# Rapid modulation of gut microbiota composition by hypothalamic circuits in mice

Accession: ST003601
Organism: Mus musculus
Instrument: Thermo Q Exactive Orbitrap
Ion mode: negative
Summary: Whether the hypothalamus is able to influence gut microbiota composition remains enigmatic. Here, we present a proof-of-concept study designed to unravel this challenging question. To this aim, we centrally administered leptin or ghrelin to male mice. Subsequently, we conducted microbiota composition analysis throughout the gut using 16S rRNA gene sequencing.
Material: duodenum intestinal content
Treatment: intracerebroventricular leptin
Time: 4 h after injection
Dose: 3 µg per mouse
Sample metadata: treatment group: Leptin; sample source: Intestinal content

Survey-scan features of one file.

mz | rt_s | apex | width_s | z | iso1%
128.574 | 383 | 3.6e5 | 23 | - | -
361.119 | 383 | 1.5e5 | 13 | - | -
513.972 | 383 | 8.1e4 | 26 | - | -
164.059 | 383 | 6.2e4 | 10 | - | -
71.795 | 383 | 2.4e4 | 16 | - | -
514.245 | 386 | 7.0e5 | 26 | - | -
528.299 | 386 | 3.4e5 | 13 | - | -
539.122 | 386 | 3.1e5 | 16 | 1 | 27
80.965 | 386 | 3.1e5 | 10 | - | -
514.233 | 386 | 2.2e5 | 26 | - | -
511.304 | 386 | 2.0e5 | 13 | - | -
90.981 | 386 | 1.8e5 | 16 | - | -
772.532 | 386 | 1.4e5 | 13 | - | -
140.987 | 386 | 1.2e5 | 26 | - | -
189.005 | 389 | 8.3e5 | 13 | - | -
483.273 | 389 | 8.1e5 | 13 | - | -
168.982 | 389 | 5.3e5 | 13 | - | -
774.547 | 389 | 5.3e5 | 16 | 1 | 43
750.548 | 389 | 4.5e5 | 13 | 1 | 54
216.099 | 389 | 3.8e5 | 16 | - | -
222.081 | 389 | 3.0e5 | 10 | - | -
161.010 | 389 | 2.2e5 | 13 | - | -
748.531 | 389 | 2.0e5 | 13 | 1 | 47
192.034 | 389 | 7.0e4 | 17 | - | -
778.578 | 389 | 6.7e4 | 20 | - | -
239.078 | 389 | 4.3e4 | 20 | - | -
722.515 | 393 | 5.7e5 | 13 | 1 | 43
508.222 | 393 | 5.7e5 | 13 | 1 | 24
788.527 | 393 | 1.1e5 | 20 | - | -
885.552 | 396 | 6.1e5 | 17 | 1 | 51
790.542 | 396 | 5.6e5 | 13 | 1 | 48
764.526 | 396 | 3.7e5 | 13 | 1 | 46
762.511 | 396 | 3.6e5 | 13 | 1 | 58
857.522 | 396 | 3.2e5 | 17 | 1 | 40
738.509 | 399 | 6.5e5 | 13 | 1 | 43
139.008 | 399 | 2.5e5 | 13 | - | -
740.523 | 403 | 4.5e5 | 13 | 1 | 40
61.988 | 406 | 7.2e5 | 13 | - | -
861.553 | 406 | 3.8e5 | 26 | 1 | 45
859.533 | 406 | 7.0e4 | 17 | - | -
714.510 | 409 | 5.9e5 | 13 | 1 | 39
833.520 | 409 | 4.1e5 | 16 | 1 | 56
514.359 | 409 | 1.4e5 | 13 | - | -
514.601 | 409 | 1.4e5 | 20 | - | -
91.991 | 409 | 1.3e5 | 30 | - | -
270.744 | 409 | 3.5e4 | 13 | - | -
238.084 | 409 | 2.4e4 | 29 | - | -
515.320 | 412 | 4.5e5 | 13 | - | -
287.612 | 412 | 3.3e5 | 10 | - | -
128.825 | 412 | 2.8e5 | 16 | - | -
271.127 | 412 | 1.3e5 | 20 | - | -
498.250 | 412 | 6.7e4 | 26 | - | -
79.957 | 412 | 4.9e4 | 23 | - | -
79.955 | 412 | 4.0e4 | 20 | - | -
706.314 | 416 | 3.9e5 | 10 | - | -
229.005 | 416 | 1.2e5 | 49 | - | -
496.272 | 416 | 1.2e5 | 20 | - | -
863.562 | 416 | 6.2e4 | 29 | - | -
143.000 | 419 | 5.7e5 | 10 | - | -
91.027 | 419 | 2.2e5 | 19 | - | -
177.041 | 419 | 1.2e5 | 19 | - | -
218.049 | 419 | 8.8e4 | 19 | - | -
229.086 | 419 | 2.7e4 | 19 | - | -
132.869 | 422 | 5.5e5 | 10 | - | -
277.156 | 422 | 4.2e5 | 13 | - | -
248.080 | 422 | 3.7e5 | 13 | - | -
229.006 | 422 | 2.5e5 | 39 | - | -
723.480 | 422 | 2.3e5 | 16 | 2 | 95
409.236 | 422 | 1.5e5 | 32 | - | -
134.001 | 422 | 9.6e4 | 39 | - | -
121.006 | 422 | 9.4e4 | 29 | - | -
218.966 | 422 | 7.6e4 | 81 | - | -
94.005 | 422 | 6.9e4 | 45 | - | -
457.027 | 425 | 5.5e5 | 13 | - | -
134.866 | 425 | 4.2e5 | 16 | - | -
257.078 | 425 | 3.4e5 | 10 | - | -
182.998 | 425 | 2.0e5 | 36 | - | -
136.864 | 425 | 1.9e5 | 13 | - | -
178.978 | 425 | 1.4e5 | 65 | - | -
162.984 | 425 | 1.2e5 | 75 | - | -
400.279 | 425 | 4.1e4 | 26 | - | -
112.989 | 429 | 6.5e5 | 49 | 1 | 6
342.240 | 429 | 6.3e5 | 13 | 1 | 18
80.916 | 429 | 5.6e5 | 10 | - | -
85.030 | 429 | 5.0e5 | 19 | - | -
318.963 | 429 | 4.8e5 | 13 | - | -
281.051 | 429 | 4.8e5 | 16 | - | -
221.031 | 429 | 4.3e5 | 16 | - | -
297.046 | 429 | 2.9e5 | 19 | - | -
171.079 | 429 | 1.9e5 | 23 | - | -
83.014 | 429 | 1.6e5 | 16 | - | -
133.010 | 429 | 1.0e5 | 29 | - | -
365.037 | 429 | 1.0e5 | 19 | - | -
383.047 | 429 | 9.1e4 | 32 | - | -
131.073 | 429 | 8.3e4 | 65 | - | -
286.141 | 429 | 6.8e4 | 13 | - | -
352.924 | 429 | 6.2e4 | 39 | - | -
82.947 | 429 | 6.1e4 | 26 | - | -
194.104 | 429 | 5.8e4 | 36 | - | -
121.042 | 429 | 5.1e4 | 39 | - | -
306.016 | 429 | 5.1e4 | 10 | - | -
127.005 | 429 | 3.8e4 | 19 | - | -
136.053 | 429 | 3.8e4 | 45 | - | -
86.000 | 432 | 6.1e5 | 39 | - | -
178.816 | 432 | 4.4e5 | 16 | - | -
182.983 | 432 | 3.3e5 | 62 | - | -
176.818 | 432 | 2.8e5 | 13 | - | -
180.814 | 432 | 2.5e5 | 13 | - | -
78.917 | 432 | 2.0e5 | 13 | - | -
147.031 | 432 | 1.8e5 | 52 | - | -
113.990 | 432 | 1.7e5 | 78 | - | -
374.212 | 432 | 1.6e5 | 10 | - | -
124.956 | 432 | 1.5e5 | 78 | - | -
119.036 | 432 | 1.5e5 | 23 | - | -
437.268 | 432 | 1.4e5 | 39 | 1 | 25
133.020 | 432 | 1.3e5 | 36 | - | -
583.112 | 432 | 8.7e4 | 29 | - | -
188.094 | 432 | 7.1e4 | 19 | - | -
192.024 | 432 | 6.9e4 | 39 | - | -
164.048 | 432 | 4.8e4 | 32 | - | -
144.031 | 432 | 4.6e4 | 16 | - | -
191.995 | 432 | 4.1e4 | 45 | - | -
136.016 | 432 | 4.0e4 | 45 | - | -
143.036 | 432 | 3.9e4 | 36 | - | -
162.078 | 432 | 3.0e4 | 26 | - | -
124.926 | 435 | 7.9e5 | 13 | - | -
126.924 | 435 | 7.7e5 | 13 | - | -
834.530 | 435 | 4.1e5 | 10 | 1 | 56
300.009 | 435 | 2.9e5 | 13 | - | -
340.224 | 435 | 8.2e4 | 13 | - | -
73.971 | 435 | 5.6e4 | 23 | - | -
293.176 | 435 | 5.4e4 | 39 | - | -
115.041 | 435 | 5.2e4 | 23 | - | -
183.055 | 435 | 5.2e4 | 45 | - | -
80.965 | 438 | 5.5e5 | 10 | - | -
187.039 | 438 | 4.0e5 | 10 | - | -
418.027 | 438 | 2.3e5 | 13 | - | -
118.024 | 438 | 2.1e5 | 65 | - | -
287.611 | 438 | 2.1e5 | 13 | - | -
214.057 | 438 | 2.0e5 | 23 | - | -
401.001 | 438 | 1.4e5 | 13 | - | -
133.022 | 438 | 1.1e5 | 26 | - | -
592.364 | 438 | 1.1e5 | 10 | - | -
152.987 | 438 | 1.1e5 | 19 | - | -
812.542 | 438 | 9.8e4 | 16 | - | -
439.293 | 438 | 9.0e4 | 32 | - | -
156.068 | 438 | 4.6e4 | 26 | - | -
163.062 | 438 | 3.6e4 | 42 | - | -
162.041 | 438 | 3.1e4 | 39 | - | -
241.980 | 441 | 3.5e5 | 19 | - | -
130.052 | 441 | 1.9e5 | 68 | - | -
163.026 | 441 | 1.7e5 | 68 | - | -
309.643 | 441 | 1.1e5 | 13 | - | -
144.925 | 441 | 7.3e4 | 23 | - | -
188.057 | 441 | 5.8e4 | 52 | - | -
172.027 | 441 | 5.6e4 | 42 | - | -
499.292 | 441 | 5.4e4 | 26 | - | -
325.184 | 441 | 4.5e4 | 39 | - | -
128.019 | 441 | 3.8e4 | 29 | - | -
210.045 | 445 | 3.4e5 | 13 | - | -
305.047 | 445 | 2.5e5 | 16 | - | -
144.068 | 445 | 6.9e4 | 68 | - | -
126.032 | 445 | 6.5e4 | 72 | - | -
325.239 | 445 | 5.2e4 | 59 | - | -
208.055 | 445 | 4.0e4 | 26 | - | -
165.057 | 445 | 3.9e4 | 33 | - | -
171.067 | 445 | 3.6e4 | 36 | - | -
503.178 | 448 | 7.2e5 | 13 | - | -
132.869 | 448 | 6.7e5 | 16 | - | -
256.059 | 448 | 5.2e5 | 13 | - | -
101.025 | 448 | 2.0e5 | 68 | - | -
213.008 | 448 | 1.7e5 | 13 | - | -
258.056 | 448 | 1.5e5 | 23 | - | -
133.010 | 448 | 1.5e5 | 58 | - | -
138.021 | 448 | 9.9e4 | 71 | - | -
212.042 | 448 | 7.3e4 | 16 | - | -
117.057 | 448 | 6.0e4 | 91 | - | -
168.982 | 448 | 5.3e4 | 13 | - | -
145.063 | 448 | 4.0e4 | 29 | - | -
127.053 | 448 | 3.7e4 | 29 | - | -
277.156 | 451 | 6.0e5 | 10 | - | -
220.083 | 451 | 2.5e5 | 16 | - | -
155.000 | 451 | 2.5e5 | 58 | - | -
207.995 | 451 | 1.7e5 | 16 | - | -
130.931 | 451 | 1.3e5 | 49 | - | -
91.011 | 451 | 1.0e5 | 20 | - | -
183.001 | 451 | 8.4e4 | 33 | - | -
338.972 | 451 | 7.0e4 | 26 | - | -
142.983 | 451 | 5.4e4 | 20 | - | -
114.021 | 451 | 5.2e4 | 75 | - | -
126.906 | 451 | 3.8e4 | 33 | - | -
164.052 | 451 | 3.5e4 | 45 | - | -
225.008 | 455 | 8.3e5 | 13 | - | -
277.065 | 455 | 4.1e5 | 13 | - | -
425.277 | 455 | 3.4e5 | 13 | - | -
187.039 | 455 | 1.8e5 | 13 | - | -
96.010 | 455 | 1.6e5 | 45 | - | -
159.067 | 455 | 9.5e4 | 16 | - | -
142.052 | 455 | 9.2e4 | 95 | - | -
118.905 | 455 | 6.9e4 | 62 | - | -
